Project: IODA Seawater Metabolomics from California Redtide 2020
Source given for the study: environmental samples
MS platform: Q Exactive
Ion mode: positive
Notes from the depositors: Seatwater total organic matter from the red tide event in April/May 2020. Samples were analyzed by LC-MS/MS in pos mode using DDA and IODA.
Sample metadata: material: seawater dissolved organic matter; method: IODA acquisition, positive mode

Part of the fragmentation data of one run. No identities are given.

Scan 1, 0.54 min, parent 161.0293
#M/Z;RelativeIntensity
100.025;50
103.024;115
119.988;45
128.995;99
130.998;135
131.996;65
133.035;584
138.000;200
140.003;534
141.001;306
149.008;1000
150.007;579
151.045;114
161.029;385

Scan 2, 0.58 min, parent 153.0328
#M/Z;RelativeIntensity
84.012;96
88.991;123
102.022;555
107.001;297
112.007;110
120.033;148
125.012;58
130.017;1000
148.027;104

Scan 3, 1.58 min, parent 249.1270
#M/Z;RelativeIntensity
86.097;66
104.053;245
105.070;42
110.071;64
120.081;31
130.050;34
133.032;224
150.058;1000
155.118;100
156.077;49
158.096;65
187.123;152
201.123;56
202.087;30
203.121;82
205.134;33
231.114;100
249.125;839

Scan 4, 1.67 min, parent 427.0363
#M/Z;RelativeIntensity
84.082;20
110.071;66
120.081;20
129.102;26
136.076;24
140.071;23
152.070;18
166.087;19
169.097;22
170.081;25
192.090;21
197.056;30
212.078;20
213.088;36
213.123;21
223.072;22
223.107;28
240.134;18
241.082;21
241.119;29
243.099;19
244.082;34
251.105;21
253.117;31
254.089;22
257.076;34
269.113;581
271.129;275
283.129;20
285.108;44
299.123;83
300.131;27
409.125;20
427.036;1000

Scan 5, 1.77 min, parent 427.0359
#M/Z;RelativeIntensity
84.045;21
84.081;21
110.072;27
120.081;18
136.076;21
192.089;20
197.056;36
199.071;24
212.056;29
212.080;21
213.088;45
223.072;40
223.108;36
225.088;25
225.120;44
237.087;22
239.103;24
241.119;34
251.103;22
253.118;26
257.077;24
269.113;592
271.129;275
283.128;23
285.108;33
299.124;61
300.132;34
427.036;1000

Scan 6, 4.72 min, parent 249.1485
#M/Z;RelativeIntensity
81.070;103
83.050;122
93.070;109
95.050;102
105.070;119
107.086;129
109.102;177
111.044;181
111.081;265
115.076;139
119.086;416
121.101;134
123.081;98
127.076;319
133.101;209
135.117;293
137.096;114
145.101;156
147.081;268
147.117;196
157.101;102
161.095;153
161.132;199
165.091;205
171.117;210
175.075;251
175.148;106
185.132;226
189.127;244
193.086;584
203.143;276
205.159;140
213.127;384
217.096;119
231.137;509
249.147;1000

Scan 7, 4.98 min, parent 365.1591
#M/Z;RelativeIntensity
81.071;73
86.097;187
93.070;69
95.050;85
105.070;106
107.086;75
109.065;97
120.081;84
123.081;70
133.065;78
133.101;81
145.101;104
149.096;83
157.101;99
161.096;84
171.117;98
173.096;98
183.117;69
189.092;77
199.112;79
203.107;74
213.128;71
215.107;90
227.107;86
241.122;84
255.139;98
269.117;70
283.133;84
301.144;137
303.159;85
319.155;86
329.139;140
329.176;106
347.111;82
347.150;232
365.158;1000

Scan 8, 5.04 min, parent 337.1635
#M/Z;RelativeIntensity
81.071;127
86.097;214
91.055;91
95.050;116
95.086;98
105.070;115
107.086;107
109.065;147
119.086;144
121.065;131
121.102;93
135.081;90
145.102;132
147.080;109
157.102;95
159.117;110
161.096;120
163.076;106
163.112;103
173.132;120
185.096;96
187.112;99
193.085;105
227.107;114
231.138;114
245.092;97
245.118;106
249.146;126
273.114;124
273.148;187
291.124;164
291.159;102
301.145;187
319.118;166
319.155;254
337.163;1000

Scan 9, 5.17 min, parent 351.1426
#M/Z;RelativeIntensity
79.055;67
84.081;53
86.097;173
95.050;70
105.070;67
109.065;91
109.102;64
119.086;75
121.065;69
123.081;54
131.086;59
157.102;67
159.081;78
161.097;54
171.117;60
175.112;61
185.097;55
199.112;75
213.128;54
227.107;69
231.102;57
241.122;113
243.139;59
245.117;67
259.132;96
269.154;56
273.113;57
287.129;119
287.164;63
291.123;61
305.138;115
315.123;92
315.160;82
333.133;186
333.172;98
351.141;1000

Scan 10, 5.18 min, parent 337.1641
#M/Z;RelativeIntensity
81.071;79
83.050;85
86.097;140
95.050;88
105.071;87
107.086;110
109.065;130
119.086;102
121.065;95
131.086;91
135.081;90
147.080;112
157.101;93
161.096;89
171.117;105
173.096;88
173.133;82
175.112;84
185.096;81
185.133;79
189.092;83
213.127;90
217.123;105
231.102;110
231.138;99
245.091;91
245.118;103
259.133;78
273.114;127
273.147;145
291.123;108
299.147;201
301.144;176
319.117;196
319.155;256
337.163;1000

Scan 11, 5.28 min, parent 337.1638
#M/Z;RelativeIntensity
86.097;95
93.070;79
95.086;91
105.070;99
109.065;117
109.102;89
119.086;83
121.065;98
133.101;101
145.101;99
147.080;84
157.102;93
161.096;96
163.112;80
173.096;73
175.075;76
175.112;87
187.112;74
199.112;76
213.127;96
215.106;76
217.121;100
231.102;84
241.122;76
245.117;91
255.138;112
259.134;99
273.113;111
273.148;154
283.133;80
291.123;115
291.159;72
301.144;167
319.115;207
319.155;224
337.163;1000

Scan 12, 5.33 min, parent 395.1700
#M/Z;RelativeIntensity
86.097;244
93.070;145
105.070;124
107.086;110
109.065;120
111.044;99
120.081;120
131.086;100
137.060;100
145.101;132
147.081;104
157.101;108
161.096;105
185.096;108
187.112;102
199.112;103
201.092;110
215.106;107
217.122;99
229.123;120
243.138;134
257.118;99
267.138;145
285.149;168
289.143;108
303.158;103
313.140;218
331.155;196
341.138;113
349.165;135
359.149;325
360.152;136
377.122;140
377.161;310
378.159;133
395.167;1000

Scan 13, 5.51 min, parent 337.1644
#M/Z;RelativeIntensity
86.097;110
93.070;82
95.050;106
107.086;95
109.065;147
119.086;111
121.065;81
123.081;80
133.102;98
135.081;81
137.060;91
139.075;78
145.102;93
159.117;80
161.096;113
163.075;82
175.112;111
177.091;86
185.096;80
185.133;85
199.112;85
217.122;105
231.102;83
231.139;105
241.123;84
245.154;102
255.137;143
259.132;109
273.113;81
273.149;182
277.143;96
291.159;114
301.143;168
319.117;117
319.154;370
337.163;1000

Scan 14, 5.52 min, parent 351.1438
#M/Z;RelativeIntensity
81.071;78
86.097;136
93.070;107
95.050;196
95.086;100
105.070;103
107.086;128
109.065;223
119.086;104
120.081;93
133.102;95
137.060;102
147.081;90
147.117;82
149.096;78
157.101;107
159.117;102
161.096;97
165.128;150
171.117;88
213.128;83
217.123;84
227.143;85
241.123;102
245.117;83
259.133;86
277.143;80
287.128;152
287.164;98
305.139;168
307.152;78
315.122;124
315.159;99
333.133;238
333.171;158
351.141;1000

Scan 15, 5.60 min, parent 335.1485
#M/Z;RelativeIntensity
79.055;45
81.070;59
83.050;44
86.097;51
93.070;59
95.050;58
95.086;54
99.045;46
105.070;45
107.086;56
109.065;46
119.086;54
135.080;53
137.060;51
145.101;57
157.101;65
159.117;46
161.096;44
163.075;46
171.117;55
173.096;56
175.112;77
183.117;49
185.096;52
187.112;45
201.091;46
225.128;47
229.122;88
243.137;74
247.130;68
271.133;111
289.143;92
299.128;56
317.139;144
317.175;76
335.147;1000

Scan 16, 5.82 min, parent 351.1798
#M/Z;RelativeIntensity
81.071;94
86.097;90
95.050;158
95.086;100
105.070;109
107.086;152
109.065;165
109.101;136
119.086;95
131.086;109
133.101;95
135.081;106
143.086;88
145.101;122
157.102;89
159.081;93
161.096;96
165.128;91
171.117;114
173.097;96
173.133;100
185.097;92
199.113;110
203.107;98
213.128;98
241.123;124
241.158;90
249.113;101
269.154;115
287.165;151
291.123;233
305.139;158
315.123;110
333.133;213
333.168;185
351.179;1000

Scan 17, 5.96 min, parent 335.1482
#M/Z;RelativeIntensity
93.070;48
95.050;64
105.070;47
109.065;70
119.086;79
123.081;55
133.101;58
137.060;66
145.101;55
149.096;51
159.080;49
159.117;69
161.096;51
171.117;55
173.096;48
175.112;48
183.117;47
187.112;66
191.070;50
191.107;60
211.112;68
215.107;61
229.122;84
243.137;91
247.132;121
253.122;59
271.133;111
271.169;48
275.128;149
285.123;47
289.143;196
299.127;65
299.164;73
317.138;301
317.176;88
335.147;1000

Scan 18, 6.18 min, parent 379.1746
#M/Z;RelativeIntensity
81.071;72
93.070;91
95.050;99
95.086;87
105.070;105
109.065;95
119.086;129
121.065;92
133.101;71
135.080;88
143.086;74
145.101;90
147.081;70
149.060;94
157.102;70
159.117;71
163.112;86
173.096;78
179.034;104
185.097;75
187.112;75
189.091;92
215.106;71
255.139;84
259.096;91
269.154;113
273.148;74
297.149;124
301.142;123
315.159;184
319.153;83
325.144;91
333.164;117
343.154;216
361.161;217
379.172;1000

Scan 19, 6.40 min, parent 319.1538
#M/Z;RelativeIntensity
81.070;98
91.055;104
93.070;95
95.050;84
95.086;79
105.070;105
107.086;112
119.086;110
121.065;88
121.102;100
123.044;86
131.086;87
133.101;79
135.081;80
145.101;121
147.081;83
149.096;90
151.076;90
157.101;102
161.095;94
173.096;104
175.112;82
213.128;104
217.086;108
217.122;83
227.143;83
235.133;93
241.123;87
255.138;109
259.133;133
273.148;123
277.143;270
283.133;92
301.144;213
301.180;99
319.152;1000

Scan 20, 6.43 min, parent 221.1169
#M/Z;RelativeIntensity
79.055;60
81.070;691
83.050;140
85.029;304
90.977;193
91.055;79
93.070;68
95.049;48
95.086;652
105.070;120
107.049;48
107.086;65
109.065;61
119.086;120
121.065;58
131.086;52
133.065;55
133.101;145
137.060;71
137.096;276
137.132;96
143.086;58
147.080;93
147.117;102
157.101;83
161.060;152
161.096;1000
163.075;180
163.112;186
165.055;470
175.112;227
179.106;116
185.136;367
189.127;66
203.071;57
203.107;532

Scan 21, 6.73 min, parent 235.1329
#M/Z;RelativeIntensity
79.055;42
81.070;58
85.029;99
91.055;54
93.070;45
95.050;34
95.086;123
97.029;55
105.070;62
107.086;63
109.065;37
109.102;62
111.044;38
119.086;114
123.044;222
133.101;64
143.085;61
147.080;54
147.117;62
149.096;48
151.075;53
151.112;65
157.101;93
161.096;152
161.132;50
171.117;63
175.076;54
175.112;122
177.091;35
189.091;41
189.127;95
193.122;40
203.107;842
217.086;45
217.122;82
235.132;1000

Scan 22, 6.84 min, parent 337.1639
#M/Z;RelativeIntensity
81.071;171
91.055;179
93.070;223
95.050;210
95.086;202
107.086;208
109.065;174
119.086;211
131.086;170
135.081;159
137.060;292
144.044;368
145.101;231
151.076;176
153.127;479
171.117;148
175.111;210
177.091;208
193.123;192
210.149;167
213.128;172
217.123;183
227.143;179
231.138;204
245.154;213
255.139;228
259.134;318
273.149;484
277.144;360
283.133;150
291.159;177
301.144;684
301.180;174
302.147;164
319.154;500
337.162;1000

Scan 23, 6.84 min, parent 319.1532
#M/Z;RelativeIntensity
81.070;81
93.070;88
95.050;76
97.065;64
105.070;72
107.086;94
109.065;80
119.086;75
121.102;81
123.044;67
131.086;67
135.080;83
143.086;79
145.101;78
147.081;76
151.075;63
157.101;68
159.081;68
159.117;67
161.097;64
171.117;70
173.096;72
199.112;72
213.128;78
217.122;65
227.144;76
231.137;109
241.122;122
255.138;148
259.132;98
273.148;135
277.143;129
283.134;91
301.143;271
301.180;89
319.152;1000

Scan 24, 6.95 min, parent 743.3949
#M/Z;RelativeIntensity
161.071;137
162.079;48
203.082;34
205.097;121
207.077;31
249.087;31
379.186;39
381.166;52
503.311;157
521.322;245
539.333;1000
581.343;211
743.397;752

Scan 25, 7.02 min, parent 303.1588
#M/Z;RelativeIntensity
81.071;137
93.071;95
95.050;107
95.086;102
104.107;288
105.071;141
107.086;104
109.065;107
109.101;201
119.085;154
121.065;162
121.102;133
123.081;117
133.102;105
137.096;138
143.086;102
145.101;103
147.080;108
149.096;128
157.101;96
159.081;116
159.117;147
161.096;106
169.101;101
171.081;96
171.117;98
173.097;103
183.117;142
184.074;189
239.144;119
243.139;116
257.152;167
267.138;94
285.119;150
285.149;309
303.159;1000

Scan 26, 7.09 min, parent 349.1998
#M/Z;RelativeIntensity
79.055;131
81.070;160
91.055;146
93.070;174
95.050;143
95.086;152
97.065;141
105.070;184
107.086;193
109.065;157
117.070;143
119.086;174
121.065;133
121.102;217
123.081;139
125.060;124
131.085;144
133.101;179
135.081;185
143.086;127
145.101;170
147.080;147
149.096;182
157.101;155
161.096;147
163.111;155
167.107;170
173.096;167
175.112;133
285.149;216
303.159;130
313.144;136
313.180;178
331.154;322
331.191;348
349.199;1000

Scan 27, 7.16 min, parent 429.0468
#M/Z;RelativeIntensity
91.055;30
93.070;38
105.070;35
109.065;43
119.086;38
123.081;37
137.096;30
145.101;32
165.091;51
243.084;81
311.146;1000
313.160;32
347.121;72
388.181;41
393.071;49
429.047;562

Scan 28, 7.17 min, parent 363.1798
#M/Z;RelativeIntensity
93.070;128
105.070;132
107.086;200
109.065;165
119.086;158
121.101;148
137.096;128
145.101;133
149.060;138
157.101;157
161.060;131
173.096;222
189.055;303
191.070;369
201.091;250
219.102;565
233.117;197
243.102;125
245.116;141
257.154;206
259.133;329
261.112;364
261.147;133
263.144;125
267.138;160
271.097;287
281.153;200
285.148;423
287.128;671
299.164;350
303.159;764
309.149;166
317.175;126
327.158;402
345.169;1000
363.178;943

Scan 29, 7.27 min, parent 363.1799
#M/Z;RelativeIntensity
93.071;121
101.060;150
107.086;186
109.065;153
119.086;123
121.065;145
133.101;117
149.060;121
149.096;156
161.096;140
163.075;116
173.097;218
189.128;185
191.070;245
191.107;185
201.091;150
215.107;130
219.102;592
231.102;137
231.137;128
233.117;216
245.116;119
257.154;227
259.133;478
261.112;504
267.139;162
271.097;118
281.153;136
285.148;509
287.128;1000
299.164;361
303.159;604
317.173;203
327.159;318
345.169;953
363.178;985

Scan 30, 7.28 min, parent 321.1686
#M/Z;RelativeIntensity
79.055;44
81.070;51
91.055;45
93.070;53
95.086;57
105.070;62
107.086;65
109.065;88
119.086;67
121.065;52
121.101;43
123.081;59
131.085;45
133.101;60
135.081;61
137.060;172
145.101;41
147.081;50
149.096;55
151.075;45
157.101;52
159.117;60
161.096;52
171.117;40
173.096;39
175.112;65
191.107;43
193.122;110
201.128;47
243.138;41
257.153;95
261.148;78
275.165;75
285.148;48
303.159;157
321.168;1000

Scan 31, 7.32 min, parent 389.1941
#M/Z;RelativeIntensity
79.055;71
81.071;74
91.055;76
93.071;88
95.050;55
97.065;52
105.071;94
107.050;71
107.086;78
109.065;94
117.070;48
119.086;74
121.065;70
121.102;49
123.081;53
131.086;82
135.081;65
137.096;51
142.939;82
143.086;61
145.101;56
147.081;68
147.117;49
149.060;57
149.097;69
157.101;48
171.117;49
187.112;53
195.117;47
201.047;61
209.133;48
311.166;48
353.137;60
353.175;94
371.186;128
389.194;1000

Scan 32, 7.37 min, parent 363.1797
#M/Z;RelativeIntensity
81.070;159
83.050;163
91.055;137
93.070;148
95.050;144
105.070;181
107.086;128
109.065;175
121.065;209
123.081;127
133.101;181
135.081;161
149.060;352
149.096;161
157.101;137
159.080;174
161.096;160
163.076;137
173.096;225
179.106;136
191.070;225
201.092;129
219.101;221
229.086;211
257.154;168
261.112;208
267.138;128
281.153;188
285.148;373
287.127;280
299.164;335
303.158;431
309.147;179
327.158;553
345.169;648
363.178;1000

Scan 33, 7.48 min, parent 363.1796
#M/Z;RelativeIntensity
79.055;178
91.055;151
93.070;144
95.050;173
105.071;173
107.086;198
109.065;195
109.102;164
119.086;190
121.065;130
121.101;146
131.086;139
133.102;169
135.081;145
137.060;136
145.101;128
147.080;131
149.060;171
149.096;128
157.101;129
163.112;125
173.096;169
191.070;131
219.102;151
245.117;135
259.132;232
271.170;127
281.154;149
285.149;224
287.128;476
299.164;223
303.160;215
317.175;132
327.159;302
345.170;624
363.178;1000

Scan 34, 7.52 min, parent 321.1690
#M/Z;RelativeIntensity
79.055;163
81.071;161
91.055;101
93.070;153
95.049;96
95.086;99
105.070;150
107.049;102
107.086;153
109.065;169
119.086;116
121.065;100
121.101;109
123.080;85
131.085;101
133.101;104
135.080;92
137.059;87
145.101;130
151.075;88
157.101;112
159.117;151
171.117;109
173.096;92
175.112;100
177.127;114
215.143;101
243.138;134
257.154;138
261.149;169
275.164;149
285.148;127
303.158;227
303.195;132
304.091;247
321.167;1000

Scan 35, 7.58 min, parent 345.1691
#M/Z;RelativeIntensity
79.055;56
81.070;80
91.055;70
93.070;84
95.050;59
95.086;54
105.070;65
107.086;62
109.065;54
119.086;89
121.065;99
121.102;54
123.081;57
131.086;60
133.101;66
135.081;86
137.096;50
145.101;76
147.080;53
149.060;88
161.096;70
163.075;54
173.096;51
187.112;56
201.091;51
215.106;54
239.143;58
253.159;58
281.155;117
285.149;86
287.128;51
299.164;90
309.150;76
327.159;155
327.196;63
345.168;1000

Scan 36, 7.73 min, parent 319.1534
#M/Z;RelativeIntensity
81.070;170
85.029;538
91.055;160
93.070;187
95.050;180
95.086;172
97.029;194
105.070;157
107.086;239
109.065;166
119.086;177
121.065;148
121.101;164
123.080;153
131.086;135
133.101;184
135.081;152
139.039;332
151.075;717
159.117;131
161.096;186
163.112;179
175.111;164
181.122;132
189.128;160
199.112;161
217.086;132
255.137;165
259.131;242
273.148;247
277.144;305
283.169;148
301.143;353
301.180;303
302.094;195
319.152;1000

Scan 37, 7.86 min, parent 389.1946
#M/Z;RelativeIntensity
79.055;98
81.071;133
91.055;168
93.070;126
95.050;123
105.070;111
107.050;119
107.086;70
109.065;119
117.070;85
119.086;112
121.101;74
123.081;83
129.070;92
131.086;82
133.065;87
133.101;96
135.081;114
137.060;73
145.065;125
145.102;89
147.080;208
147.117;92
149.096;78
157.101;99
159.081;91
161.096;105
163.075;84
173.096;75
175.112;116
193.123;79
213.128;72
243.152;190
357.204;118
371.184;176
389.193;1000

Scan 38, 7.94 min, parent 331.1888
#M/Z;RelativeIntensity
79.055;32
81.070;46
91.055;49
93.071;63
95.050;33
95.086;55
105.070;51
107.086;47
109.065;54
119.086;68
121.065;48
121.101;70
123.081;35
129.070;37
131.086;41
133.102;34
135.081;40
143.086;40
145.101;47
149.096;38
157.102;44
159.080;38
161.096;54
163.112;114
169.050;40
171.117;39
173.096;38
183.117;31
187.111;37
203.107;94
253.159;36
285.185;34
287.162;39
313.143;46
313.180;77
331.189;1000

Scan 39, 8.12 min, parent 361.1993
#M/Z;RelativeIntensity
79.055;116
81.071;149
91.055;119
93.070;100
95.049;74
95.086;69
97.065;65
107.086;110
109.065;75
109.102;70
117.070;78
119.086;101
121.065;82
121.101;97
123.081;80
131.086;85
133.101;87
135.080;107
143.086;75
145.101;97
149.060;67
149.096;64
151.075;64
157.101;85
159.081;75
161.097;74
163.112;81
171.117;81
203.107;63
255.112;83
269.154;69
297.123;83
325.142;127
343.153;90
343.190;111
361.199;1000

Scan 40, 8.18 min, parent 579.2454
#M/Z;RelativeIntensity
255.121;38
275.162;61
283.115;104
445.295;36
489.281;83
507.293;858
543.269;1000
